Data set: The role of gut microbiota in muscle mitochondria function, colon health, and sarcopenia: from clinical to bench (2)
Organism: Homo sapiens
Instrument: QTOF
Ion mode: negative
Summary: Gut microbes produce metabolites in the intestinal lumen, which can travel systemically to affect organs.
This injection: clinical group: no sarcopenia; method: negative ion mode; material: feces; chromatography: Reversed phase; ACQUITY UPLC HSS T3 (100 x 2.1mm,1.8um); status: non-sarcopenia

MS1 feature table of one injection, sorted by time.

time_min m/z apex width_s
1.73 477.172 5.1e2 5
1.73 255.899 4.9e2 4
1.73 113.025 4.8e2 4
1.73 157.863 3.7e2 9
1.73 214.880 3.2e2 8
1.73 181.839 3.1e2 5
1.74 285.911 4.0e2 7
1.74 254.949 3.0e2 5
1.75 117.056 1.0e3 4
1.75 168.887 1.0e3 100
1.75 121.923 3.1e2 3
1.76 146.938 3.1e2 3
1.77 224.826 6.9e2 142
1.77 149.917 2.8e2 4
1.77 115.041 3.6e2 11
1.77 114.055 2.7e2 5
1.78 166.866 2.8e2 7
1.78 151.887 2.8e2 3
1.79 249.007 3.5e2 4
1.79 337.022 2.9e2 3
1.80 201.029 3.8e2 4
1.80 300.991 3.6e2 3
1.81 222.030 8.6e2 3
1.81 287.943 7.2e2 4
1.81 327.955 5.7e2 4
1.81 103.055 5.7e2 4
1.81 246.075 5.0e2 4
1.81 123.902 4.6e2 4
1.81 202.072 4.6e2 5
1.81 480.029 4.4e2 2
1.81 351.132 4.0e2 2
1.81 279.019 3.8e2 2
1.81 289.942 3.7e2 3
1.81 87.926 2.9e2 7
1.81 1036.994 2.8e2 5
1.81 281.248 2.7e2 4
1.82 284.021 1.0e3 4
1.82 249.049 6.3e2 4
1.82 254.975 6.0e2 4
1.82 309.990 5.6e2 3
1.82 307.906 5.1e2 5
1.82 171.066 4.4e2 5
1.82 326.910 4.0e2 2
1.82 125.061 3.5e2 3
1.82 324.912 3.4e2 2
1.82 367.000 3.0e2 3
1.82 315.956 3.0e2 2
1.82 225.074 5.0e2 5
1.82 436.165 4.7e2 4
1.82 325.034 4.4e2 3
1.82 329.953 3.9e2 3
1.82 363.925 3.8e2 3
1.83 334.035 4.6e2 3
1.83 270.110 4.0e2 7
1.83 263.021 2.8e2 4
1.84 230.013 3.6e2 6
1.84 695.260 3.5e2 3
1.84 268.947 2.8e2 3
1.86 291.988 5.9e2 51
1.87 277.059 4.0e2 2
1.87 241.082 8.3e2 2
1.87 173.082 8.0e2 3
1.87 117.056 4.5e2 7
1.87 364.114 3.8e2 3
1.87 393.893 2.8e2 9
1.88 255.232 3.2e2 11
1.88 245.866 2.7e2 3
1.90 201.124 4.6e2 4
1.90 152.036 2.8e2 4
1.91 195.769 3.9e2 5
1.91 363.941 3.7e2 2
1.92 197.767 3.8e2 5
1.93 156.067 3.6e2 8
1.93 983.992 2.9e2 5
1.93 195.906 2.7e2 7
1.93 151.887 2.7e2 5
1.94 227.997 7.3e2 6
1.96 379.058 3.6e2 9
1.96 213.088 3.4e2 2
1.97 227.903 4.5e2 39
1.97 245.868 4.2e2 5
2.01 393.892 3.0e2 12
2.01 210.900 5.5e2 57
2.01 119.037 3.0e2 11
2.02 225.088 8.4e2 4
2.02 167.909 3.4e2 20
2.03 354.104 8.6e2 3
2.03 197.765 5.1e2 3
2.03 193.816 3.9e2 25
2.03 255.232 3.1e2 4
2.04 259.129 5.6e2 3
2.04 149.917 3.3e2 13
2.05 333.076 8.6e2 4
2.05 243.897 7.7e2 67
2.05 124.891 3.9e2 31
2.06 218.103 1.0e3 3
2.07 161.045 3.6e2 8
2.07 281.248 3.5e2 25
2.07 201.024 2.4e2 5
2.08 206.996 6.7e2 6
2.08 214.880 3.7e2 25
2.08 254.949 3.1e2 26
2.08 180.831 2.3e2 5
2.08 1036.992 2.2e2 3
2.09 184.885 5.4e2 22
2.10 146.939 2.9e2 5
2.11 223.847 8.2e2 74
2.11 167.882 3.4e2 19
2.12 385.172 5.5e2 5
2.13 269.066 8.3e2 4
2.14 384.934 3.9e2 28
2.15 201.889 8.0e2 56
2.16 189.077 8.2e2 4
2.16 117.055 5.3e2 10
2.17 188.093 6.7e2 3
2.18 194.956 2.9e2 3
2.19 261.008 4.2e2 7
2.20 229.155 5.8e2 3
2.21 177.845 8.8e2 74
2.24 189.040 3.2e2 2
2.25 176.837 1.0e3 122
2.26 358.162 4.9e2 3
2.26 184.883 4.4e2 20
2.26 393.893 3.3e2 5
2.27 267.942 3.8e2 9
2.27 255.935 3.3e2 6
2.28 124.891 3.6e2 31
2.29 677.252 4.5e2 2
2.30 158.082 7.6e2 5
2.30 99.009 5.0e2 4
2.30 185.875 3.6e2 31
2.31 145.862 5.2e2 96
2.31 184.062 9.1e2 3
2.31 254.067 6.1e2 4
2.31 166.866 3.5e2 10
2.31 151.886 2.5e2 3
2.32 187.861 7.4e2 85
2.32 195.053 6.5e2 2
2.32 160.041 5.0e2 4
2.32 186.883 3.4e2 14
2.32 217.862 3.0e2 4
2.33 255.232 3.1e2 15
2.34 232.975 4.8e2 72
2.35 342.130 4.4e2 5
2.35 167.908 3.4e2 6
2.36 207.107 4.2e2 3
2.37 129.056 6.9e2 33
2.37 322.098 3.4e2 2
2.38 154.015 1.1e3 3
2.38 240.135 1.1e3 3
2.38 241.920 1.0e3 4
2.38 369.102 1.0e3 3
2.38 320.101 8.8e2 3
2.38 129.867 3.7e2 2
2.38 385.068 3.5e2 2
2.38 175.061 3.2e2 4
2.39 243.916 7.1e2 5
2.39 342.083 6.5e2 3
2.39 373.013 4.7e2 2
2.39 110.025 3.6e2 2
2.39 219.803 2.5e2 4
2.40 157.863 4.1e2 10
2.40 107.015 4.1e2 2
2.41 153.019 6.9e2 6
2.41 109.030 3.8e2 4
2.41 79.020 3.7e2 3
2.41 145.051 1.0e3 3
2.42 178.951 2.8e2 5
2.43 218.049 6.2e2 4
2.43 185.875 3.4e2 21
2.43 267.937 2.8e2 6
2.44 189.076 3.9e2 2
2.44 180.830 2.5e2 3
2.46 131.071 1.0e3 44
2.46 269.067 1.0e3 3
2.46 242.012 9.7e2 4
2.46 203.833 2.8e2 5
2.47 450.144 8.9e2 3
2.48 181.051 3.9e2 2
2.48 486.120 3.3e2 2
2.48 115.041 3.1e2 5
2.48 187.098 2.4e2 3
2.49 99.045 6.4e2 3
2.49 246.992 4.9e2 5
2.49 214.880 4.1e2 40
2.50 456.209 4.8e2 2
2.50 217.850 3.7e2 4
2.51 384.934 4.0e2 40
2.51 285.129 3.5e2 2
2.51 254.949 3.1e2 9
2.54 144.045 6.9e2 5
2.54 184.884 4.5e2 39
2.54 509.235 4.2e2 3
2.55 408.075 9.1e2 3
2.55 188.036 4.5e2 4
2.55 119.947 3.7e2 47
2.55 194.955 3.0e2 7
2.55 121.029 8.9e2 4
2.55 285.040 5.0e2 4
2.55 245.895 4.3e2 55
